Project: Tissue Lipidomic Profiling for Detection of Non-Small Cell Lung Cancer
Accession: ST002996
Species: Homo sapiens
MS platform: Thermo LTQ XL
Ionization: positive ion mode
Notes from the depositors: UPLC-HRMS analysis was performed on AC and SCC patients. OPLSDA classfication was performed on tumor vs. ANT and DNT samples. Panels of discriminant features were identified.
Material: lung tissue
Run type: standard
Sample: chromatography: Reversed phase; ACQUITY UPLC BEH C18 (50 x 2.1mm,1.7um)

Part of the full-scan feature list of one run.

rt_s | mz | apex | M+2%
775 | 161.0822 | 9.2e4 | -
775 | 230.1750 | 9.2e4 | -
775 | 175.0978 | 8.0e4 | -
776 | 480.3532 | 1.1e5 | -
776 | 253.0498 | 8.3e4 | -
777 | 144.1747 | 1.1e5 | -
777 | 294.2426 | 9.0e4 | -
779 | 184.0639 | 2.5e5 | -
779 | 149.0710 | 1.1e5 | -
779 | 312.1658 | 1.1e5 | -
779 | 250.0798 | 1.1e5 | -
779 | 259.1346 | 9.0e4 | -
779 | 800.6343 | 8.8e4 | -
780 | 150.0914 | 9.5e4 | -
780 | 180.1019 | 9.1e4 | -
780 | 166.0863 | 8.8e4 | -
781 | 116.0822 | 1.1e5 | -
781 | 153.0659 | 1.0e5 | -
781 | 452.3946 | 8.8e4 | -
781 | 117.0662 | 8.7e4 | -
782 | 273.1672 | 1.8e5 | -
782 | 173.0805 | 1.7e5 | -
782 | 190.0498 | 1.1e5 | -
783 | 520.3330 | 1.4e5 | -
783 | 131.1625 | 1.2e5 | -
783 | 145.9855 | 1.1e5 | -
784 | 121.1271 | 1.1e5 | -
784 | 236.1676 | 1.1e5 | -
784 | 154.0050 | 1.1e5 | -
784 | 163.1328 | 9.1e4 | -
786 | 443.0353 | 1.2e5 | -
786 | 167.0816 | 7.8e4 | -
787 | 313.1986 | 1.3e5 | -
788 | 360.1328 | 8.4e4 | -
789 | 605.5118 | 1.6e5 | -
789 | 266.0133 | 1.1e5 | -
789 | 157.1224 | 8.1e4 | -
790 | 297.2619 | 1.2e5 | -
790 | 223.1692 | 9.5e4 | -
792 | 229.1799 | 1.0e5 | -
793 | 181.1434 | 1.6e5 | -
793 | 450.0831 | 1.3e5 | -
793 | 141.0659 | 1.0e5 | -
794 | 331.3401 | 1.3e5 | -
794 | 370.4320 | 1.1e5 | -
795 | 526.4314 | 2.4e5 | -
795 | 496.4209 | 1.6e5 | -
796 | 379.3374 | 3.5e5 | -
796 | 416.3929 | 2.6e5 | -
796 | 361.3659 | 2.2e5 | -
796 | 356.3158 | 2.2e5 | -
796 | 451.3224 | 2.1e5 | -
796 | 305.2686 | 1.9e5 | -
796 | 394.3528 | 1.9e5 | -
796 | 334.2353 | 1.7e5 | -
796 | 266.1234 | 1.6e5 | -
796 | 600.4690 | 1.2e5 | -
796 | 254.2477 | 1.2e5 | -
797 | 420.2145 | 2.4e5 | -
797 | 913.8657 | 2.1e5 | -
797 | 556.4425 | 1.8e5 | -
797 | 256.2270 | 1.7e5 | -
797 | 507.2722 | 1.6e5 | -
799 | 512.4160 | 2.3e5 | -
799 | 355.3682 | 2.2e5 | -
799 | 504.3200 | 2.1e5 | -
799 | 276.1957 | 1.8e5 | -
799 | 283.2825 | 1.7e5 | -
799 | 548.8479 | 1.7e5 | -
799 | 382.3314 | 1.6e5 | -
799 | 424.2822 | 1.6e5 | -
799 | 328.2846 | 1.6e5 | -
799 | 186.1125 | 1.5e5 | -
799 | 408.3681 | 1.3e5 | -
800 | 338.3204 | 3.1e5 | -
800 | 482.4047 | 3.0e5 | -
800 | 409.3386 | 2.5e5 | -
800 | 792.5978 | 2.1e5 | -
800 | 658.4117 | 2.1e5 | -
800 | 452.3947 | 2.0e5 | -
800 | 172.1525 | 1.9e5 | -
800 | 449.1178 | 1.7e5 | -
800 | 371.1012 | 1.6e5 | -
800 | 242.2841 | 1.4e5 | -
801 | 406.3572 | 2.7e5 | -
801 | 337.3295 | 2.3e5 | -
801 | 322.3185 | 2.1e5 | -
801 | 311.1642 | 2.1e5 | -
801 | 187.1077 | 2.0e5 | -
801 | 252.0155 | 2.0e5 | -
801 | 1103.6327 | 2.0e5 | -
801 | 406.2937 | 1.9e5 | -
801 | 746.5982 | 1.8e5 | -
801 | 436.3406 | 1.8e5 | -
801 | 399.0714 | 1.6e5 | -
801 | 208.0394 | 1.5e5 | -
801 | 350.3265 | 1.4e5 | -
802 | 406.3012 | 3.1e5 | -
802 | 744.5920 | 2.7e5 | -
802 | 817.7748 | 2.3e5 | -
